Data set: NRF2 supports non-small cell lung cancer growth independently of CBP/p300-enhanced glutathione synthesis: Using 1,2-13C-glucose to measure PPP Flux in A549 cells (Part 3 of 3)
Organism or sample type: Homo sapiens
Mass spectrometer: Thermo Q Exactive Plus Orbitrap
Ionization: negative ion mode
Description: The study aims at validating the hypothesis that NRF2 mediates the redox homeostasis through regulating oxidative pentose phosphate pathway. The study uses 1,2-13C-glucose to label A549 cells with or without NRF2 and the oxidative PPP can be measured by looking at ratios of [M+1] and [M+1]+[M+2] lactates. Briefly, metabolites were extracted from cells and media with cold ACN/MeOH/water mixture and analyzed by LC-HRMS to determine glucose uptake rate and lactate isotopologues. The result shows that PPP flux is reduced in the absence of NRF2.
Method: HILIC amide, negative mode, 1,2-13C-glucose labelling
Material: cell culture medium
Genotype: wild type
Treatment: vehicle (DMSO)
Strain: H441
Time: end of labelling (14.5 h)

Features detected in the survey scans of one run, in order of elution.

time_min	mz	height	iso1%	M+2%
2.09	130.956	9.3e5	-	-
2.09	238.913	4.6e5	-	-
2.09	174.963	4.0e5	14	52
2.09	197.807	3.2e5	-	-
2.09	164.839	2.4e5	-	-
2.09	195.810	2.0e5	-	-
2.09	173.828	1.9e5	-	-
2.09	280.938	1.7e5	-	-
2.09	161.935	1.3e5	-	-
2.09	136.943	1.3e5	-	-
2.09	314.083	1.0e5	-	-
2.09	323.020	1.0e5	-	-
2.09	210.842	9.4e4	-	-
2.09	239.912	9.2e4	-	-
2.09	284.775	9.1e4	-	-
2.09	268.801	7.9e4	-	-
2.09	130.888	7.7e5	17	42
2.09	128.891	7.0e5	-	-
2.09	103.972	5.2e5	-	-
2.09	249.100	5.1e5	-	-
2.09	105.969	1.8e5	-	-
2.09	204.825	1.7e5	-	-
2.09	349.251	1.6e5	-	-
2.09	166.983	1.2e5	-	-
2.09	237.916	1.0e5	-	-
2.09	206.822	9.4e4	-	-
2.09	560.875	2.6e5	-	-
2.09	348.898	2.1e5	-	-
2.09	562.873	1.4e5	-	-
2.10	248.843	3.6e5	-	-
2.10	182.836	1.6e5	-	-
2.10	314.995	1.0e5	-	-
2.10	96.968	1.6e5	-	-
2.10	95.980	1.2e5	-	-
2.11	273.883	1.3e5	-	-
2.11	134.889	2.4e5	-	-
2.11	174.953	1.2e5	-	-
2.11	171.888	1.1e5	-	-
2.11	310.902	9.0e4	-	-
2.12	209.934	1.1e6	-	-
2.12	128.891	6.8e5	-	-
2.12	288.909	6.0e5	-	-
2.12	336.898	2.3e5	-	-
2.12	287.911	2.2e5	-	-
2.12	125.899	2.1e5	-	-
2.12	364.889	1.6e5	-	-
2.12	233.924	1.2e5	-	-
2.12	300.968	1.2e5	-	-
2.12	112.895	8.0e4	-	-
2.12	346.871	9.7e5	-	-
2.12	180.839	6.9e5	-	-
2.12	232.924	6.5e5	-	-
2.12	268.901	2.5e5	-	-
2.12	160.841	2.4e5	-	-
2.12	236.929	1.5e5	-	-
2.13	211.931	4.2e5	-	-
2.13	162.838	2.2e5	-	-
2.13	367.872	1.9e5	-	-
2.13	274.880	9.0e4	-	-
2.13	152.885	8.2e4	-	-
2.13	348.869	7.6e5	-	-
2.13	132.953	3.9e5	-	-
2.13	170.910	1.8e5	-	-
2.13	313.908	1.8e5	-	-
2.13	154.946	1.7e5	-	-
2.13	118.898	1.5e5	-	-
2.13	72.942	1.4e5	-	-
2.13	134.901	1.2e5	-	-
2.13	245.043	1.0e5	-	-
2.13	115.919	9.5e4	-	-
2.13	108.901	6.4e5	-	-
2.13	148.863	5.2e5	-	-
2.13	157.862	8.2e4	-	-
2.14	178.839	5.0e5	-	-
2.14	135.944	3.6e5	-	-
2.14	252.978	2.5e5	-	-
2.14	311.912	2.1e5	-	-
2.14	350.867	1.5e5	-	-
2.14	187.097	1.1e5	-	-
2.14	154.868	9.2e4	-	-
2.14	212.935	9.0e4	-	-
2.14	153.867	7.9e5	-	-
2.14	312.908	6.9e5	-	-
2.14	258.921	4.6e5	-	-
2.14	159.938	3.6e5	-	-
2.14	314.905	3.3e5	-	-
2.14	156.865	8.3e4	-	-
2.15	330.919	1.1e6	25	45
2.15	178.842	8.7e5	-	-
2.15	172.957	6.4e5	-	-
2.15	250.981	5.5e5	-	-
2.15	134.899	3.0e5	-	-
2.15	276.931	3.0e5	-	-
2.15	250.945	2.1e5	-	-
2.15	125.899	1.7e5	-	-
2.15	129.892	1.4e5	-	-
2.15	66.008	8.6e4	-	-
2.15	110.898	4.4e5	-	-
2.15	329.922	2.8e5	-	-
2.15	134.843	2.6e5	-	-
2.15	60.019	1.7e5	-	-
2.15	156.943	1.2e5	-	-
2.15	136.839	9.2e4	-	-
2.16	259.936	1.5e5	-	-
2.16	155.865	4.9e5	-	-
2.16	257.939	4.1e5	-	-
2.16	136.862	2.5e5	-	-
2.16	137.939	1.4e5	-	-
2.16	257.924	1.4e5	-	-
2.16	190.970	1.1e5	-	-
2.16	333.916	9.7e4	-	-
2.17	248.846	4.3e5	-	-
2.17	471.943	3.9e5	-	-
2.17	134.888	2.6e5	-	-
2.17	136.897	2.4e5	-	-
2.17	70.945	1.6e5	-	-
2.17	386.944	8.6e4	-	-
2.17	100.932	4.5e5	-	-
2.17	212.928	3.3e5	-	-
2.17	76.953	2.7e5	-	-
2.17	235.953	2.5e5	-	-
2.17	168.913	2.1e5	-	-
2.17	125.899	2.1e5	-	-
2.17	234.931	1.5e5	-	-
2.17	289.908	1.4e5	-	-
2.17	234.921	9.8e4	-	-
2.17	270.898	9.4e4	-	-
2.17	272.883	6.3e5	-	-
2.17	96.921	5.8e5	-	-
2.18	128.891	7.2e5	-	-
2.18	116.971	3.3e5	-	-
2.18	222.968	2.7e5	-	-
2.18	78.950	2.1e5	-	-
2.18	204.825	1.6e5	-	-
2.18	118.968	1.3e5	-	-
2.18	153.030	1.3e5	-	-
2.18	130.956	8.8e5	-	-
2.18	192.958	2.8e5	-	-
2.18	206.821	8.3e4	-	-
2.19	130.991	8.7e5	-	-
2.19	103.972	5.6e5	-	-
2.19	99.924	2.0e5	-	-
2.19	105.969	1.9e5	-	-
2.19	173.967	1.3e5	-	-
2.19	199.804	1.3e5	-	-
2.19	269.212	8.4e4	-	-
2.19	160.934	9.2e5	-	-
2.19	252.941	4.8e5	-	-
2.19	138.889	4.7e5	-	-
2.19	238.912	4.5e5	-	-
2.19	276.978	4.1e5	25	-
2.19	220.970	3.6e5	-	-
2.19	159.904	3.0e5	-	-
2.19	162.841	2.8e5	-	-
2.19	254.938	1.9e5	-	-
2.19	373.101	1.9e5	-	-
2.19	302.064	1.5e5	-	-
2.19	85.998	1.5e5	-	-
2.19	161.935	1.3e5	-	-
2.19	251.945	1.3e5	-	-
2.19	136.885	1.3e5	-	-
2.19	136.942	1.2e5	-	-
2.19	199.953	1.1e5	-	-
2.19	262.784	1.0e5	-	-
2.19	186.076	1.0e5	-	-
2.19	159.029	9.7e4	-	-
2.19	172.842	9.0e4	-	-
2.19	176.894	8.9e4	-	-
2.19	226.816	8.0e4	-	-
2.19	192.033	8.0e4	-	-
2.20	135.970	1.1e6	-	-
2.20	171.831	6.2e5	-	-
2.20	249.099	4.8e5	-	-
2.20	175.000	4.2e5	-	-
2.20	398.104	4.0e5	-	-
2.20	300.067	2.6e5	-	-
2.20	277.033	2.4e5	-	-
2.20	342.078	2.2e5	-	-
2.20	164.839	2.2e5	-	-
2.20	243.046	2.1e5	-	-
2.20	400.101	1.9e5	-	-
2.20	304.013	1.8e5	34	31
2.20	126.904	1.8e5	-	-
2.20	168.835	1.7e5	-	-
2.20	216.853	1.6e5	-	-
2.20	277.096	1.5e5	-	-
2.20	239.912	1.3e5	-	-
2.20	315.894	1.1e5	-	-
2.20	241.050	1.1e5	-	-
2.20	127.896	1.0e5	-	-
2.20	251.067	9.7e4	-	-
2.20	144.040	8.8e4	-	-
2.20	111.030	8.8e4	-	-
2.20	286.772	8.5e4	-	-
2.20	277.007	8.4e4	-	-
2.20	329.064	8.2e4	-	-
2.20	215.023	8.6e5	-	-
2.20	310.036	7.9e5	20	-
2.20	190.036	4.6e5	-	-
2.20	178.050	3.3e5	-	-
2.20	301.051	3.2e5	-	-
2.20	112.014	3.2e5	-	-
2.20	217.020	2.9e5	-	-
2.20	241.030	2.7e5	-	-
2.20	243.027	2.4e5	-	-
2.20	245.034	2.2e5	-	-
2.20	181.061	2.2e5	-	-
2.20	273.056	2.0e5	-	-
2.20	176.960	2.0e5	-	-
2.20	121.943	1.9e5	-	-
2.20	217.011	1.9e5	-	-
2.20	187.046	1.9e5	-	-
2.20	169.874	1.6e5	-	-
2.20	237.916	1.6e5	-	-
2.20	186.924	1.4e5	-	-
2.20	166.834	1.3e5	-	-
2.20	242.176	1.3e5	-	-
2.20	340.926	1.2e5	-	-
2.20	295.085	1.1e5	-	-
2.20	264.781	1.1e5	-	-
2.20	187.060	1.0e5	-	-
2.20	357.078	9.7e4	-	-
2.20	242.103	9.3e4	-	-
2.20	284.775	9.1e4	-	-
2.20	273.038	9.0e4	-	-
2.20	329.152	8.2e4	-	-
2.20	268.801	8.0e4	-	-
2.20	270.798	8.0e4	-	-
2.20	166.050	7.9e4	-	-
2.21	119.946	5.6e5	-	-
2.21	271.041	2.8e5	-	-
2.21	327.067	2.2e5	-	-
2.21	258.046	1.7e5	-	-
2.21	362.980	1.2e5	-	-
2.21	127.050	9.8e4	-	-
2.21	357.239	8.7e4	-	-
2.21	314.083	8.5e4	-	-
2.21	208.072	8.5e4	-	-
2.21	105.988	7.9e4	-	-
2.21	230.034	7.7e4	-	-
2.21	196.902	3.9e5	-	-
2.21	257.819	2.5e5	-	-
2.21	122.975	2.4e5	-	-
2.21	237.952	1.5e5	-	-
2.21	248.952	1.3e5	-	-
2.21	279.004	8.3e4	-	-
2.21	401.078	8.2e4	-	-
2.21	278.080	7.8e4	-	-
2.21	116.933	2.7e5	-	-
2.21	293.176	1.8e5	-	-
2.21	191.049	1.0e5	-	-
2.21	248.998	9.0e4	-	-
2.22	98.023	8.5e5	8	-
2.22	255.822	2.8e5	-	-
2.22	129.018	1.3e5	-	-
2.22	434.266	8.1e4	-	-
2.22	236.952	1.1e6	-	-
2.22	248.845	4.7e5	-	-
2.22	140.985	3.5e5	-	-
2.22	213.879	3.0e5	-	-
2.22	161.913	2.7e5	-	-
2.22	215.876	9.4e4	-	-
2.23	169.876	3.1e5	-	-
2.23	346.260	1.2e5	-	-
2.23	177.902	9.8e4	-	-
2.23	158.988	9.6e4	-	-
2.23	100.932	1.6e5	-	-
2.23	212.928	8.8e4	-	-
2.24	125.899	1.5e5	-	-
2.24	390.847	1.3e5	-	-
2.25	213.982	1.6e5	-	-
2.25	125.899	1.1e5	-	-
2.25	194.855	8.1e4	-	-
2.27	61.971	1.1e5	-	-
2.27	339.904	2.3e5	-	-
2.27	243.160	1.0e5	-	-
2.28	223.019	1.1e5	-	-
2.28	253.074	1.0e5	-	-
2.29	117.927	1.1e6	-	-
2.29	381.881	3.1e5	-	-
2.29	392.846	1.2e5	-	-
2.30	337.906	4.8e5	-	-
2.30	249.100	4.4e5	-	-
2.30	248.998	8.7e4	-	-
2.31	127.000	9.7e5	-	-
2.31	98.023	8.0e5	-	-
2.31	69.008	2.7e5	-	-
2.32	135.970	8.8e5	-	-
2.32	383.881	2.6e5	-	-
2.32	294.982	8.0e4	-	-
2.32	351.221	8.8e4	-	-
2.33	98.023	7.7e5	-	-
2.33	115.002	2.2e5	-	-
2.33	82.040	1.2e5	-	-
2.33	417.213	7.7e4	-	-
2.34	248.846	4.2e5	-	-
2.34	140.985	3.8e5	-	-
2.36	249.100	4.1e5	-	-
2.36	60.031	1.5e5	-	-
2.36	116.971	1.3e5	-	-
2.36	125.899	1.2e5	-	-
2.37	112.050	4.1e5	-	-
2.37	192.883	1.6e5	-	-
2.37	148.969	7.7e4	-	-
2.38	190.883	1.3e5	-	-
2.38	60.019	2.0e5	-	-
2.39	60.031	1.4e5	-	-
2.39	178.839	8.3e4	-	-
2.40	98.023	7.1e5	-	-
2.40	116.933	2.4e5	-	-
2.40	200.998	8.2e4	-	-
2.41	116.971	1.1e5	-	-
2.41	248.846	3.7e5	-	-
2.41	216.981	2.6e5	-	-
2.41	222.090	1.1e5	-	-
2.42	115.039	5.1e5	-	-
2.43	249.108	9.3e4	-	-
2.43	286.039	9.4e4	-	-
2.44	87.044	1.9e5	-	-
2.44	169.876	2.7e5	-	-
2.44	125.899	1.5e5	-	-
2.44	222.968	9.5e4	-	-
2.44	159.914	7.8e4	-	-
2.45	249.100	3.7e5	-	-
2.45	140.985	3.3e5	-	-
2.45	143.063	1.2e5	-	-
2.45	101.023	7.4e5	-	-
2.46	99.924	1.4e5	-	-
2.48	248.846	3.4e5	-	-
2.49	130.991	6.3e5	-	-
2.49	248.994	9.6e4	-	-
2.49	116.933	2.6e5	-	-
2.49	116.971	1.3e5	-	-
2.49	327.086	1.2e5	-	-
2.49	125.898	1.0e5	-	-
2.50	135.970	8.5e5	-	-
2.50	98.023	6.7e5	-	-
2.50	526.165	8.2e4	-	-
2.50	173.045	1.1e5	-	-
2.51	123.055	3.0e5	-	-
2.51	249.099	3.4e5	-	-
2.51	339.327	7.9e4	-	-
2.51	144.065	8.7e4	-	-
2.53	130.991	6.0e5	-	-
2.53	116.933	2.6e5	-	-
2.53	187.060	2.4e5	-	-
2.55	248.952	8.7e4	-	-
2.55	135.970	7.7e5	-	-
2.55	154.946	2.4e5	-	-
2.55	116.923	8.6e4	-	-
2.55	275.036	1.2e5	-	-
2.56	134.046	3.4e5	-	-
2.56	116.933	2.8e5	-	-
2.56	125.899	1.1e5	-	-
2.57	183.015	1.2e5	-	-
2.57	98.023	6.2e5	-	-
2.57	155.107	1.2e5	-	-
2.58	248.846	3.1e5	-	-
2.58	169.876	2.9e5	-	-
2.58	220.032	1.1e5	-	-
2.58	97.003	9.4e4	-	-
2.59	134.893	1.1e6	-	-
2.59	157.036	1.1e6	6	-
2.59	101.023	1.0e6	-	-
2.59	242.043	2.1e5	-	-
2.59	114.030	1.1e5	-	-
2.60	357.061	2.6e5	22	-
2.61	249.100	3.2e5	-	-
2.61	215.023	2.9e5	-	-
2.61	116.971	1.2e5	-	-
2.61	99.924	1.5e5	-	-
2.62	60.031	1.6e5	-	-
2.62	131.025	8.1e4	-	-
2.62	173.081	1.0e5	-	-
2.62	169.876	2.9e5	-	-
2.62	181.071	1.7e5	-	-
2.62	121.049	8.2e4	-	-
2.63	82.028	1.7e5	-	-
2.63	217.020	1.3e5	-	-
2.63	60.019	2.1e5	-	-
2.63	125.899	9.6e4	-	-
2.64	116.886	8.7e4	-	-
2.64	116.971	1.6e5	-	-
2.64	60.001	1.5e5	-	-
2.65	248.846	3.0e5	-	-
2.66	300.181	2.6e5	31	-
2.66	116.923	8.5e4	-	-
2.66	136.060	5.4e5	-	-
2.66	116.933	2.2e5	-	-
2.67	131.070	1.1e5	-	-
2.67	187.060	1.3e5	-	-
2.68	62.003	1.7e5	-	-
2.69	249.100	2.9e5	-	-
2.69	300.067	8.9e4	-	-
2.69	288.909	2.0e5	-	-
2.69	116.923	7.9e4	-	-
2.70	215.067	4.3e5	-	-
2.70	116.933	2.7e5	-	-
2.70	298.070	2.0e5	20	-
2.70	214.021	9.7e4	-	-
